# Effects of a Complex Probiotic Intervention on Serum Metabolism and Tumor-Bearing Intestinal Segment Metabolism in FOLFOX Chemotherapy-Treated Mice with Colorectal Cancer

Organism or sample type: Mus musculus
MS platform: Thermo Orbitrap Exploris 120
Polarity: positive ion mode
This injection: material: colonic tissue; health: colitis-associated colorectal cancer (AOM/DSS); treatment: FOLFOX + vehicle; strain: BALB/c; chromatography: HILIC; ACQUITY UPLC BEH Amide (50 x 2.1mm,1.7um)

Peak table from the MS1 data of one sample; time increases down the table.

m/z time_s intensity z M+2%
842.608 182 1.1e5 - -
710.795 182 1.1e5 - -
538.765 182 1.1e5 - -
418.740 182 1.1e5 - -
610.692 182 1.1e5 - -
165.930 182 1.1e5 - -
978.524 182 1.1e5 - -
516.838 182 1.0e5 - -
208.013 182 1.0e5 - -
77.928 182 1.0e5 - -
492.882 182 9.9e4 - -
321.131 182 9.5e4 - -
380.925 182 9.2e4 - -
414.743 183 1.2e6 - -
476.744 183 1.2e6 - -
376.788 183 1.0e6 - -
372.752 183 8.5e5 - -
276.831 183 8.0e5 - -
514.699 183 5.8e5 - -
416.742 183 5.7e5 - -
478.742 183 5.6e5 - -
452.699 183 4.2e5 - -
574.719 183 3.0e5 - -
338.832 183 2.9e5 - -
876.569 183 2.7e5 1 80
182.888 183 2.5e5 - -
438.788 183 2.2e5 - -
246.156 183 2.2e5 - -
740.653 183 2.1e5 - -
454.697 183 2.1e5 - -
736.675 183 2.0e5 - -
840.610 183 1.7e5 - -
277.105 183 1.6e5 - -
416.761 183 1.6e5 - -
812.589 183 1.5e5 - -
140.877 183 1.3e5 - -
334.814 183 1.2e5 - -
712.631 183 1.2e5 - -
714.611 183 1.1e5 1 83
976.529 183 1.1e5 - -
552.653 183 1.0e5 - -
816.565 183 1.0e5 - -
340.830 183 9.7e4 - -
914.534 183 9.5e4 - -
86.909 183 1.2e6 - -
638.699 183 1.2e6 - -
576.699 183 7.5e5 - -
640.698 183 7.2e5 - -
578.698 183 4.2e5 - -
776.611 183 3.5e5 1 67
318.783 183 3.2e5 - -
516.698 183 3.2e5 - -
222.823 183 3.2e5 - -
738.654 183 2.9e5 - -
278.829 183 2.6e5 - -
614.653 183 1.9e5 - -
174.112 183 1.8e5 - -
814.572 183 1.7e5 - -
224.821 183 1.5e5 - -
540.741 183 1.5e5 - -
680.652 183 1.5e5 - -
233.078 183 1.4e5 - -
480.739 183 1.1e5 - -
373.133 184 8.4e5 1 -
156.149 184 6.6e5 1 -
120.097 184 1.6e5 - -
198.087 184 1.6e5 - -
200.175 184 1.3e5 - -
197.879 184 1.1e5 - -
160.181 184 1.1e5 - -
174.123 185 8.5e5 - -
284.064 185 4.5e5 - -
232.001 185 2.2e5 - -
87.066 185 2.0e5 - -
129.138 185 1.7e5 - -
120.107 185 1.5e5 - -
215.223 185 1.3e5 - -
141.138 185 1.1e5 - -
76.076 185 5.7e5 - -
277.826 185 3.3e5 - -
141.066 185 1.7e5 - -
227.139 185 1.5e5 - -
267.137 185 1.4e5 - -
377.783 186 2.6e5 - -
161.092 186 2.5e5 - -
255.145 186 2.4e5 - -
348.170 186 2.1e5 - -
194.044 186 1.8e5 - -
269.160 186 1.4e5 - -
229.155 186 1.4e5 - -
739.651 186 1.2e5 - -
760.638 186 1.0e5 - -
547.361 186 9.2e4 - -
286.105 187 9.1e5 - -
415.738 187 6.2e5 - -
260.171 187 6.1e5 - -
333.793 187 5.7e5 - -
477.739 187 5.0e5 - -
354.780 187 4.3e5 - -
639.695 187 4.0e5 - -
